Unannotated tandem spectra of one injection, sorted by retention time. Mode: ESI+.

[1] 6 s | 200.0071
181.0471 (33)  144.0794 (54)  144.0519 (82)  138.9533 (61)  137.0215 (22)  136.0795 (30)  135.0663 (20)  132.0759 (21)  131.0493 (39)  130.0606 (21)  129.0495 (52)  123.1136 (20)  123.0790 (57)  122.9411 (71)  121.0679 (44)  120.9473 (50)  112.9976 (22)  112.9676 (83)  111.9625 (19)  108.0563 (100)  107.0471 (24)  100.9493 (30)

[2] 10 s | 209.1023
168.0631 (100)  167.0829 (39)  148.1069 (42)  140.0621 (55)  133.0915 (63)  130.8952 (40)  122.0614 (63)  121.0959 (40)  121.0692 (86)  118.0017 (40)  117.0136 (51)  116.9794 (87)  113.9559 (99)  111.0794 (81)  110.9700 (64)  108.0538 (29)  107.0762 (90)  106.0666 (55)  105.0322 (36)  104.9631 (35)  104.0373 (33)  102.9950 (69)

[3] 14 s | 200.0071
181.0648 (31)  149.1259 (17)  139.0761 (53)  132.1550 (16)  131.0475 (34)  129.0562 (57)  122.9502 (23)  116.0629 (31)  115.8470 (20)  113.9742 (33)  112.9730 (25)  111.9611 (18)  111.0995 (24)  111.0748 (42)  109.0506 (25)  108.0373 (42)  107.9291 (26)  106.9067 (26)  103.0261 (56)  102.8904 (16)  101.9401 (37)  100.9314 (100)

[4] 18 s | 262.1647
235.0704 (27)  209.0680 (27)  189.8720 (53)  157.1005 (36)  154.0916 (28)  154.0650 (37)  152.8983 (27)  146.1019 (28)  140.9601 (50)  139.8909 (30)  137.8801 (97)  132.8989 (34)  130.1098 (60)  129.9227 (33)  119.9818 (49)  119.0779 (59)  118.9169 (70)  116.9950 (95)  112.9515 (65)  107.0846 (52)  106.9910 (57)  100.9246 (100)

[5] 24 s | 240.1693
180.0275 (33)  162.0045 (24)  155.1214 (82)  154.8674 (27)  143.0158 (24)  139.9888 (19)  139.9615 (38)  137.9620 (35)  134.8970 (38)  128.0678 (23)  126.1235 (23)  124.8943 (27)  123.0804 (65)  122.9744 (19)  121.0662 (25)  118.9979 (65)  115.9750 (33)  113.9618 (23)  112.9669 (59)  110.0956 (100)  101.9390 (32)  100.9300 (81)

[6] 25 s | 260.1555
176.9682 (17)  176.8958 (14)  173.0759 (18)  156.9270 (28)  154.9657 (24)  142.9518 (16)  140.9550 (100)  137.9984 (14)  137.0891 (14)  129.0452 (22)  124.0814 (16)  123.1108 (17)  122.9346 (15)  121.0619 (16)  120.9523 (19)  118.0755 (32)  114.9483 (26)  114.8742 (14)  104.9542 (32)  101.9597 (24)  100.9543 (33)  100.9297 (47)

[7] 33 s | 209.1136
169.0692 (41)  166.0720 (25)  139.0458 (51)  138.9856 (78)  137.1033 (23)  137.0761 (37)  136.0791 (48)  133.9220 (51)  132.9051 (29)  129.0752 (23)  125.1106 (36)  123.0544 (26)  123.0139 (25)  121.0666 (22)  114.0322 (35)  110.0627 (38)  109.9724 (63)  107.0486 (71)  105.0627 (47)  105.0299 (55)  103.0089 (100)  102.9416 (36)

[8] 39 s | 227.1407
163.1118 (23)  155.0389 (28)  152.9012 (21)  142.0227 (17)  134.8925 (25)  130.0762 (57)  126.9417 (29)  123.0823 (29)  120.9478 (35)  119.0838 (20)  118.9175 (33)  117.0888 (13)  117.0634 (26)  116.9916 (31)  116.0629 (29)  114.0338 (22)  109.0615 (100)  107.0732 (26)  106.9448 (14)  104.0521 (41)  100.9855 (29)  100.9482 (94)

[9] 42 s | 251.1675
180.1031 (38)  152.9046 (60)  143.0655 (44)  141.0732 (37)  140.0581 (64)  135.8903 (39)  135.0027 (55)  133.0646 (39)  130.9912 (47)  127.0483 (38)  124.0043 (47)  119.0798 (46)  118.9187 (36)  116.9890 (100)  116.0598 (44)  115.0526 (42)  114.9568 (62)  113.9781 (54)  108.0490 (47)  105.0673 (64)  103.0364 (92)  102.9928 (85)

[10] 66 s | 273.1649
171.0455 (65)  152.8992 (100)  144.9084 (47)  140.9507 (56)  139.0707 (48)  138.9592 (77)  135.8739 (45)  134.9886 (32)  130.1613 (37)  126.9318 (37)  124.0834 (33)  123.0766 (44)  120.9502 (49)  118.9183 (51)  114.9640 (48)  112.9862 (33)  110.9542 (66)  109.9687 (32)  108.8930 (55)  104.9554 (32)  100.9659 (42)  100.9298 (33)

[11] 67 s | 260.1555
156.9164 (38)  142.0236 (62)  140.9581 (37)  140.0522 (25)  138.9532 (21)  138.9219 (29)  136.9306 (40)  134.9094 (33)  131.9133 (23)  124.0901 (23)  121.0986 (85)  120.9846 (22)  120.9587 (54)  117.0649 (22)  110.0637 (79)  109.0965 (50)  109.0626 (100)  108.9083 (22)  107.0840 (41)  105.9516 (19)  100.9980 (26)  100.9302 (43)

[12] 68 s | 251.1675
208.0492 (34)  192.8718 (32)  163.0772 (36)  148.0514 (27)  138.9735 (31)  138.9554 (41)  136.9267 (35)  135.0114 (49)  134.8971 (100)  133.9110 (29)  132.0854 (68)  130.9159 (52)  122.0924 (41)  120.9451 (41)  117.0698 (61)  116.9895 (80)  113.9620 (50)  111.9090 (39)  111.0524 (44)  108.9703 (36)  104.1049 (47)  100.9599 (49)

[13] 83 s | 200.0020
198.0959 (8)  175.9112 (22)  148.8909 (18)  139.8594 (10)  126.9628 (14)  124.9245 (9)  124.8893 (13)  122.0266 (21)  120.0741 (13)  115.0501 (18)  114.9548 (20)  113.9979 (19)  113.9627 (100)  112.9620 (35)  112.9000 (9)  112.8823 (11)  112.1133 (44)  109.0614 (11)  108.0537 (44)  107.0832 (14)  101.0401 (8)  100.9348 (77)

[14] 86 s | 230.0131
150.9975 (4)  136.9787 (7)  134.8898 (4)  131.9278 (8)  129.8821 (4)  122.9437 (4)  119.8684 (6)  114.9437 (11)  114.0528 (10)  113.9899 (4)  112.9084 (5)  112.1115 (5)  108.9483 (6)  108.9213 (7)  108.0837 (4)  107.0879 (4)  103.9561 (7)  102.9493 (4)  101.9238 (4)  101.0234 (7)  101.0014 (12)  100.9316 (100)

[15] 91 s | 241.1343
156.0788 (24)  153.0648 (25)  136.9648 (15)  135.8687 (10)  135.0864 (14)  135.0500 (33)  126.1026 (29)  123.1189 (9)  123.0764 (9)  120.9744 (25)  112.9606 (35)  112.0519 (10)  111.9823 (14)  111.9499 (11)  110.9884 (21)  110.0909 (73)  109.0747 (100)  108.9568 (10)  108.0620 (22)  107.0690 (18)  100.9628 (23)  100.9305 (11)

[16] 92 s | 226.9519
224.7846 (3)  196.0479 (6)  195.1263 (6)  192.1475 (4)  172.9662 (3)  153.0597 (4)  147.0438 (8)  146.0450 (3)  143.8891 (4)  128.8981 (5)  114.9463 (11)  112.0489 (4)  111.0720 (9)  110.0722 (100)  109.0742 (3)  101.9002 (4)  100.9573 (17)  100.0225 (7)

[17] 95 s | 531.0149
333.0087 (3)  328.8469 (3)  306.8548 (17)  271.0819 (3)  244.8681 (5)  232.9103 (5)  219.0832 (6)  213.0201 (3)  200.0393 (11)  192.0839 (4)  191.0716 (100)  186.9092 (3)  180.8901 (4)  173.0239 (3)  166.9224 (3)  164.9197 (37)  164.0258 (5)  159.0434 (3)  151.9929 (3)  150.0134 (3)  134.0207 (17)  120.0048 (4)

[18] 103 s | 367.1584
194.0374 (2)  194.0134 (2)  192.0591 (5)  191.0747 (9)  191.0404 (12)  180.8862 (3)  173.0284 (5)  164.9291 (2)  154.9651 (3)  144.1015 (2)  143.1213 (8)  141.0691 (12)  140.1672 (5)  140.0682 (100)  139.9636 (2)  137.0667 (2)  134.0181 (5)  126.9762 (2)  126.0682 (2)  112.1078 (2)  112.0495 (2)  103.0119 (2)

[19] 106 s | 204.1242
188.0446 (8)  161.9785 (10)  161.1696 (9)  161.1054 (46)  147.1016 (11)  145.0910 (25)  144.9957 (10)  144.1293 (8)  144.0979 (15)  142.0536 (14)  137.0094 (10)  135.1776 (11)  135.0906 (100)  134.9139 (7)  130.0808 (9)  129.1199 (16)  129.0785 (78)  128.0616 (14)  108.0790 (9)  107.0724 (16)  103.0399 (22)  102.0901 (22)

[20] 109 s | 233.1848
159.1175 (11)  158.1169 (100)  140.1009 (2)  124.0839 (1)  118.0857 (14)  113.0588 (2)  112.1087 (7)  102.0535 (7)

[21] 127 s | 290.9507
233.0758 (12)  220.0523 (10)  164.9123 (26)  161.1193 (11)  161.0722 (17)  152.0472 (10)  144.9969 (7)  141.0676 (12)  136.9261 (20)  130.0918 (15)  130.0622 (11)  128.9648 (10)  123.0256 (8)  123.0086 (12)  118.1385 (9)  118.0852 (100)  116.0641 (7)  114.9937 (14)  113.9580 (10)  113.9333 (8)  112.9656 (23)  107.0493 (10)

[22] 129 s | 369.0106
247.0311 (6)  189.0941 (7)  188.9090 (6)  188.8856 (7)  180.8958 (9)  175.1085 (18)  166.9125 (6)  165.9166 (7)  164.9922 (8)  164.9219 (100)  164.1230 (8)  144.1349 (6)  144.1016 (12)  133.0981 (6)  132.0702 (8)  130.0836 (6)  130.0626 (8)  120.9806 (7)  114.0643 (11)  114.0211 (18)  109.0962 (7)  102.9987 (16)

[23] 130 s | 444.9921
442.7703 (4)  253.1235 (5)  226.9190 (4)  210.0527 (4)  189.0703 (4)  188.0710 (71)  181.1020 (4)  180.8937 (11)  171.0639 (4)  170.0591 (4)  164.9220 (19)  159.0920 (5)  156.0095 (5)  147.0667 (22)  146.1531 (4)  146.0593 (100)  144.0788 (19)  143.0744 (4)  142.9381 (21)  142.0643 (4)  132.0781 (8)  118.0657 (28)

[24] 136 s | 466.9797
413.1252 (5)  369.0730 (6)  304.0260 (6)  299.1716 (5)  296.8946 (6)  266.8763 (6)  248.8919 (5)  248.0685 (9)  247.0310 (7)  241.9536 (7)  211.0518 (5)  204.0748 (5)  188.0660 (6)  179.9354 (7)  170.0533 (6)  166.9214 (16)  165.9862 (5)  164.9869 (9)  164.9185 (100)  142.9893 (10)  142.9411 (25)  133.0824 (7)

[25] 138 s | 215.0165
197.0279 (9)  182.0514 (7)  159.1032 (6)  158.0575 (4)  156.1125 (5)  156.0865 (9)  154.0660 (32)  144.0796 (7)  143.0279 (7)  140.1088 (6)  139.0983 (9)  132.9213 (5)  132.0721 (10)  130.0675 (10)  128.0491 (100)  124.0224 (5)  124.0013 (5)  114.0304 (13)  112.9535 (9)  109.0297 (8)  101.0361 (8)  100.0194 (5)

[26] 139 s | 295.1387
205.1329 (4)  205.0766 (6)  165.9894 (4)  143.0722 (11)  136.9152 (3)  136.0750 (7)  134.8909 (4)  131.0494 (7)  130.0918 (6)  130.0617 (11)  121.0809 (8)  120.0795 (100)  119.0452 (3)  117.0522 (3)  115.9533 (3)  115.0555 (6)  113.9654 (4)  113.0180 (4)  112.9504 (3)  104.0547 (8)  103.0526 (18)  101.0180 (4)

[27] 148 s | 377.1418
243.0847 (100)  223.9430 (26)  217.9147 (29)  214.0928 (41)  213.1083 (28)  198.8910 (23)  198.0637 (89)  187.0209 (34)  186.0914 (21)  186.0180 (22)  183.0909 (39)  172.9907 (26)  172.1229 (25)  172.0855 (74)  167.0232 (25)  164.8670 (48)  163.0962 (23)  160.1087 (32)  157.0587 (26)  136.0688 (26)  123.0511 (53)  113.0638 (47)

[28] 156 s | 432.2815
334.8727 (100)  288.8269 (54)  272.1272 (62)  268.0250 (48)  254.1093 (47)  236.0603 (75)  231.0450 (94)  207.8441 (56)  200.0554 (50)  188.9486 (48)  186.9959 (49)  176.8748 (61)  162.9188 (94)  153.0573 (69)  144.9780 (62)  137.0243 (71)  130.0758 (70)  122.0596 (67)  120.0970 (52)  119.0810 (84)  105.0667 (88)  102.0563 (48)

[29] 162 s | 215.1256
172.0929 (35)  171.0585 (38)  158.1053 (57)  156.0778 (86)  153.9999 (49)  145.0798 (26)  144.0760 (58)  133.9228 (52)  132.9123 (26)  129.0597 (31)  128.0657 (61)  127.0290 (59)  125.0857 (38)  120.9498 (70)  119.0694 (51)  117.0560 (50)  115.0472 (57)  113.9491 (24)  107.0737 (68)  105.0683 (66)  101.0293 (25)  100.9394 (100)

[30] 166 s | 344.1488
225.8423 (34)  198.0952 (34)  165.0117 (22)  164.9190 (25)  160.1096 (23)  158.8556 (20)  157.1259 (32)  138.0510 (30)  135.1146 (27)  133.0459 (27)  133.0226 (45)  128.0669 (24)  118.0818 (100)  116.9287 (34)  115.9768 (23)  112.0411 (34)  107.0885 (21)  107.0526 (29)  105.0544 (27)  105.0135 (28)  101.0572 (38)  100.0848 (23)

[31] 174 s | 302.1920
286.0813 (41)  232.1128 (37)  181.8728 (50)  168.0863 (59)  157.0421 (51)  153.0549 (39)  147.1079 (46)  146.0849 (51)  146.0527 (45)  142.9029 (51)  136.9947 (34)  133.0957 (50)  129.0479 (100)  123.0827 (57)  121.0998 (42)  121.0631 (35)  119.0285 (44)  116.9356 (57)  113.0567 (43)  110.9731 (55)  109.0990 (44)  102.9958 (58)

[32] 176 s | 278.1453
252.0896 (6)  205.0538 (5)  165.0791 (6)  161.0746 (4)  137.0927 (10)  136.9277 (7)  122.0644 (6)  121.0892 (8)  121.0403 (4)  120.1535 (5)  120.0807 (100)  120.0039 (4)  119.0836 (24)  117.9629 (5)  117.0674 (5)  116.9896 (4)  114.0622 (5)  113.0614 (10)  109.0984 (14)  105.0687 (6)  103.0534 (30)  100.9484 (6)

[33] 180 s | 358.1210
216.8746 (47)  213.0986 (75)  190.0116 (52)  176.9193 (58)  174.0124 (52)  164.8665 (45)  163.9882 (76)  162.9763 (50)  160.1075 (46)  153.0193 (51)  151.0529 (58)  148.9919 (72)  140.9825 (48)  140.9543 (61)  138.9164 (62)  137.0556 (86)  137.0222 (54)  136.9215 (76)  129.0622 (100)  120.0853 (56)  114.0863 (46)  103.0675 (45)

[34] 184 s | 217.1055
162.0990 (39)  160.1043 (52)  144.0367 (42)  142.0755 (51)  140.9037 (28)  135.9279 (30)  135.0803 (79)  134.0993 (30)  132.0783 (82)  128.0540 (31)  122.9457 (39)  121.0683 (46)  120.1099 (36)  120.0793 (79)  119.0195 (100)  116.0433 (39)  112.0479 (29)  109.0971 (75)  108.0592 (62)  107.0794 (70)  105.0589 (36)  100.9311 (44)

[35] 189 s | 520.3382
370.2315 (52)  328.7775 (36)  309.9441 (32)  283.8083 (38)  271.0052 (53)  245.0252 (43)  228.0974 (100)  224.0293 (35)  213.1301 (36)  197.0057 (48)  189.0106 (40)  182.9934 (40)  168.0577 (50)  167.0997 (51)  164.1040 (35)  164.0793 (44)  162.9683 (62)  135.0924 (63)  133.0900 (77)  130.0928 (38)  112.0383 (68)  111.0748 (40)

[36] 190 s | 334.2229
262.7902 (13)  237.9670 (22)  216.1279 (36)  215.1298 (100)  208.1169 (19)  198.9458 (13)  177.9184 (25)  162.9902 (17)  156.9675 (15)  156.0057 (17)  152.8985 (28)  148.1196 (18)  141.9601 (16)  136.9121 (15)  132.9535 (17)  125.0975 (99)  124.0792 (19)  119.0891 (14)  117.0689 (14)  114.9411 (13)  107.0801 (19)  106.0769 (30)

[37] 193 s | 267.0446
159.0764 (45)  147.0832 (24)  141.0027 (17)  136.9865 (18)  136.0618 (16)  134.8896 (22)  131.0893 (15)  130.0678 (24)  123.0127 (33)  121.0661 (23)  120.0436 (15)  119.0837 (15)  119.0092 (16)  117.0673 (33)  116.9973 (28)  110.9885 (100)  108.9762 (18)  107.0896 (27)  106.9872 (16)  105.0716 (35)  104.0291 (18)  102.9989 (16)

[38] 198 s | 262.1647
246.1475 (17)  235.1229 (23)  183.0926 (18)  173.9273 (16)  165.0514 (19)  150.0580 (25)  139.1144 (17)  139.0798 (30)  133.0679 (17)  131.9829 (20)  121.1002 (17)  120.9699 (27)  114.9457 (37)  110.9734 (36)  110.9075 (17)  110.0619 (19)  109.0629 (100)  108.9913 (29)  103.0280 (18)  102.9926 (38)  100.9500 (27)  100.9294 (56)

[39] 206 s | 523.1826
364.1653 (33)  362.8661 (19)  359.7845 (20)  337.1622 (25)  335.0358 (47)  332.9091 (14)  329.8107 (40)  318.0273 (30)  308.0842 (29)  280.1570 (19)  274.1055 (30)  273.0827 (73)  258.9616 (26)  253.0801 (14)  249.0726 (17)  214.0651 (20)  213.0641 (100)  212.9174 (20)  185.0569 (22)  158.0612 (21)  123.0806 (23)  101.0109 (22)

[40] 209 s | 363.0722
348.1843 (10)  296.9590 (7)  256.8457 (8)  248.9581 (8)  205.0367 (7)  193.1323 (8)  186.1261 (16)  175.1100 (13)  174.0528 (9)  173.9982 (13)  169.9818 (10)  147.0165 (7)  146.0563 (18)  133.1056 (9)  116.0705 (8)  114.0687 (100)  113.0486 (7)  113.0147 (11)  111.0731 (12)  111.0437 (11)  107.0796 (15)  101.0207 (17)

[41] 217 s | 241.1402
195.1591 (15)  183.8508 (14)  155.1200 (39)  147.0753 (29)  139.0776 (12)  135.0744 (19)  133.0214 (11)  128.0544 (18)  123.0805 (47)  121.0900 (16)  121.0585 (35)  120.9462 (30)  119.0845 (17)  115.0779 (12)  115.0555 (30)  114.9767 (17)  113.9618 (32)  110.0939 (100)  109.0606 (33)  106.0590 (14)  105.0721 (35)  100.9283 (24)

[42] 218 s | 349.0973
192.0610 (36)  187.0993 (31)  186.0098 (47)  185.1259 (40)  182.1448 (31)  175.0676 (51)  172.0018 (32)  169.1060 (38)  160.1084 (31)  158.9175 (29)  143.9984 (46)  141.0212 (31)  139.1091 (30)  135.0840 (29)  134.9880 (38)  128.0502 (100)  123.1148 (32)  123.0752 (51)  123.0514 (97)  113.9724 (31)  109.0578 (39)  105.0690 (69)

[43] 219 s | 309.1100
250.1205 (61)  215.0049 (28)  186.0803 (45)  185.1392 (39)  185.1118 (51)  173.0922 (31)  168.0777 (38)  165.9525 (29)  147.0060 (67)  138.9912 (62)  136.9293 (65)  134.8899 (29)  134.0883 (100)  131.0896 (40)  130.9216 (59)  120.9628 (29)  118.9219 (32)  113.9571 (29)  110.0950 (68)  109.0973 (30)  109.0476 (36)  102.9987 (72)

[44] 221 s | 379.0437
323.1727 (36)  284.9091 (42)  274.1083 (34)  247.1051 (39)  227.9757 (75)  222.9615 (46)  186.0223 (66)  181.0599 (53)  174.9369 (73)  173.0023 (40)  170.0435 (62)  168.0502 (58)  167.0610 (42)  160.9005 (49)  149.0574 (61)  147.0539 (88)  137.0641 (50)  129.1051 (46)  126.9931 (40)  120.0794 (100)  110.9808 (39)  109.0731 (34)

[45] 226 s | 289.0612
155.0728 (34)  153.0643 (45)  148.9239 (57)  143.9940 (35)  137.0923 (62)  135.0755 (42)  133.0608 (46)  130.0756 (36)  128.9431 (29)  123.0773 (88)  121.0582 (75)  119.0854 (35)  119.0427 (32)  116.0566 (36)  114.9737 (33)  114.9480 (100)  114.0401 (44)  113.9797 (34)  109.1065 (28)  109.0685 (64)  107.0781 (36)  102.9932 (33)

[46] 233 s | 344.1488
249.0862 (36)  170.1097 (42)  169.1131 (38)  140.9386 (37)  137.1023 (76)  137.0568 (71)  134.9679 (38)  132.8253 (48)  131.0427 (36)  130.0589 (81)  123.0799 (36)  121.1053 (100)  121.0646 (50)  119.0868 (84)  117.0148 (47)  110.1054 (43)  109.0971 (61)  109.0668 (36)  105.0703 (53)  104.9941 (36)  104.0512 (45)  102.9913 (39)

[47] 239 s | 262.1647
219.0661 (32)  191.0806 (55)  172.1145 (66)  169.0094 (64)  166.0495 (56)  163.0569 (31)  162.0735 (53)  161.1133 (32)  158.0538 (39)  143.8820 (64)  141.0927 (57)  139.0232 (29)  134.0492 (72)  133.9230 (47)  130.9920 (37)  123.0841 (100)  121.1077 (61)  120.9512 (36)  114.9847 (58)  107.9024 (35)  105.0703 (53)  100.9379 (85)

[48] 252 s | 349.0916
278.0993 (73)  272.1689 (60)  271.0636 (55)  268.1628 (46)  251.1069 (76)  237.1758 (51)  191.8275 (57)  190.9240 (60)  180.0553 (57)  167.9708 (51)  159.1214 (49)  147.0049 (63)  143.0384 (61)  137.0993 (46)  123.0797 (100)  123.0524 (55)  122.1086 (68)  111.0778 (66)  110.9756 (46)  110.0956 (73)  107.0863 (53)  101.0535 (55)

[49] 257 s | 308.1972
244.1457 (22)  205.1315 (31)  204.0982 (21)  196.1351 (100)  185.0656 (32)  172.8254 (32)  152.9043 (21)  151.0778 (29)  147.0077 (26)  136.9908 (30)  136.9284 (31)  133.0161 (30)  125.0584 (31)  123.0597 (22)  122.0646 (33)  121.0756 (29)  115.9598 (27)  114.9472 (25)  109.0967 (23)  103.0510 (22)  101.0411 (26)  100.9327 (53)

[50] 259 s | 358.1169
229.9703 (5)  202.0929 (8)  200.0582 (7)  187.0070 (8)  184.9359 (5)  164.8717 (7)  160.9135 (7)  156.8846 (6)  152.8698 (5)  137.0936 (5)  136.9235 (4)  133.0270 (13)  128.0420 (7)  127.9237 (5)  126.0979 (9)  125.0939 (100)  113.1058 (6)  113.0225 (5)  107.0844 (40)  101.0973 (6)  101.0247 (6)  100.0335 (7)

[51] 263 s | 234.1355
160.1062 (16)  158.0993 (20)  156.0901 (17)  147.1033 (21)  143.0823 (25)  135.0908 (26)  134.8919 (37)  132.0657 (19)  131.0639 (100)  130.0630 (23)  129.0572 (22)  122.9520 (14)  122.0820 (15)  119.0782 (14)  117.9598 (31)  117.0685 (13)  116.9936 (40)  114.0489 (16)  111.9556 (30)  109.0617 (38)  107.0661 (28)  105.0679 (65)

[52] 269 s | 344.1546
238.9112 (26)  235.1368 (36)  178.9393 (33)  176.9501 (49)  169.9100 (28)  169.0840 (29)  167.0228 (45)  159.0809 (49)  156.8719 (31)  151.0677 (58)  149.0190 (64)  138.0147 (42)  136.1034 (48)  133.0745 (38)  133.0431 (34)  126.0329 (26)  119.0826 (100)  117.0676 (41)  107.0479 (42)  105.0681 (30)  104.0684 (32)  100.9674 (50)

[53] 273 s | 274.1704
178.9029 (48)  172.9509 (83)  160.0834 (77)  144.9834 (51)  144.8981 (72)  139.0778 (70)  135.0783 (62)  134.8912 (72)  125.0566 (59)  123.0783 (90)  121.0645 (48)  120.9570 (83)  120.0908 (55)  119.0801 (63)  118.9446 (46)  116.9183 (57)  113.9726 (100)  113.0196 (41)  109.0610 (46)  108.9722 (44)  106.0735 (49)  105.0691 (79)

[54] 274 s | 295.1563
216.1319 (43)  199.9290 (66)  197.0444 (72)  180.8721 (64)  178.0644 (38)  166.0794 (54)  163.0320 (42)  152.9027 (36)  149.0905 (100)  143.0841 (46)  142.0742 (66)  136.9231 (92)  133.0938 (48)  129.9960 (56)  127.0075 (61)  124.9707 (80)  123.0578 (72)  121.0939 (48)  121.0451 (44)  118.9181 (80)  113.9625 (61)  112.9917 (37)

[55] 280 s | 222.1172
177.0607 (18)  164.1064 (20)  148.8913 (36)  146.0950 (18)  145.0896 (21)  139.9193 (23)  135.0458 (19)  121.0834 (23)  120.0615 (92)  119.0743 (38)  119.0456 (78)  118.0731 (19)  118.0385 (28)  117.0304 (22)  116.0606 (43)  109.0860 (20)  107.0546 (59)  104.0572 (24)  103.0518 (100)  103.0005 (26)  102.0405 (31)  100.9339 (39)

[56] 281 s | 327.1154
247.0768 (37)  209.0935 (75)  205.0591 (43)  184.9566 (30)  182.9629 (31)  178.8852 (47)  176.0561 (76)  172.8642 (35)  171.1162 (35)  169.0566 (35)  164.8647 (44)  145.9376 (35)  138.9857 (35)  133.0552 (44)  132.9350 (36)  129.9726 (62)  128.8702 (40)  125.0913 (98)  125.0549 (100)  121.0983 (40)  115.9762 (48)  110.9519 (64)

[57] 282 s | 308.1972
210.9946 (16)  196.2030 (11)  196.1305 (100)  186.0980 (11)  174.0087 (10)  172.9419 (10)  162.9854 (15)  147.0076 (13)  144.9147 (14)  138.0931 (17)  136.9243 (28)  130.9281 (10)  124.0662 (38)  123.0850 (14)  123.0521 (24)  121.0362 (12)  117.9373 (23)  116.0562 (14)  111.0769 (14)  109.1008 (20)  106.0604 (22)  105.0739 (33)

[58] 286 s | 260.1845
232.1187 (25)  200.0638 (33)  167.0845 (27)  158.0768 (45)  148.9592 (26)  141.0035 (25)  140.9507 (25)  136.8805 (28)  135.1001 (33)  134.8899 (34)  123.0806 (51)  122.9403 (67)  119.0795 (35)  114.9767 (49)  113.9639 (25)  112.9909 (49)  111.0497 (31)  109.0626 (96)  107.0756 (59)  105.0703 (100)  102.0457 (28)  100.9292 (59)

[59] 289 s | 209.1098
165.0602 (20)  155.0475 (24)  151.0360 (33)  146.8919 (17)  137.1034 (18)  134.8902 (60)  130.0624 (33)  128.0428 (21)  125.0534 (40)  122.9501 (28)  122.0857 (20)  121.0850 (74)  115.0535 (41)  114.9471 (25)  111.0402 (28)  105.0704 (33)  105.0287 (43)  104.0547 (39)  103.0524 (36)  102.9991 (100)  101.0414 (22)  100.9609 (23)

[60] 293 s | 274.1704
199.1018 (46)  173.0901 (44)  172.9534 (81)  171.9676 (47)  160.9045 (55)  148.9070 (100)  144.9621 (50)  144.9429 (64)  135.0834 (66)  134.8882 (82)  133.0648 (65)  123.0844 (84)  120.9533 (99)  119.0838 (61)  118.9397 (91)  113.9639 (76)  111.0793 (86)  111.0467 (53)  110.9939 (55)  108.0801 (56)  102.0345 (48)  100.9268 (52)

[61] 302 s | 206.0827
143.0740 (10)  142.0652 (5)  134.1047 (6)  133.0708 (5)  131.0657 (5)  130.1372 (8)  130.0637 (100)  121.0911 (8)  119.0592 (8)  118.0669 (25)  117.0579 (28)  116.0620 (4)  115.1058 (5)  115.0582 (38)  114.9946 (5)  107.0623 (10)  106.0683 (7)  105.0711 (12)  103.0499 (22)  103.0008 (7)  102.0307 (4)  100.9272 (6)

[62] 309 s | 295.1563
216.0660 (38)  190.1240 (34)  182.0722 (24)  176.9049 (24)  154.0097 (41)  137.0757 (28)  136.9267 (100)  135.8930 (76)  134.8894 (50)  131.9900 (29)  130.0530 (47)  129.9603 (22)  123.8621 (31)  123.0696 (53)  111.0751 (29)  111.0413 (23)  109.0887 (33)  108.0929 (22)  108.0399 (22)  107.0869 (51)  107.0512 (33)  104.9965 (27)

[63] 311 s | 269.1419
196.1269 (22)  196.1013 (21)  189.0909 (35)  152.9010 (100)  148.9876 (20)  147.0746 (43)  139.9741 (23)  137.0117 (23)  134.8846 (42)  128.0609 (27)  123.0779 (40)  121.0944 (37)  120.9597 (30)  116.9913 (60)  116.0577 (33)  113.0202 (31)  111.0406 (34)  107.0846 (63)  106.0665 (46)  102.9449 (21)  100.9663 (27)  100.9304 (53)

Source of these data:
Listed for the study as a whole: rat, mouse
Acquired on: 6530 QTOF/MS
Preparation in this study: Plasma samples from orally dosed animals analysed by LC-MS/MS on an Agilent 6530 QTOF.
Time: 1 h
Material: plasma
Dataset: sildenafil oral dosing in vivo data at rat, mouse
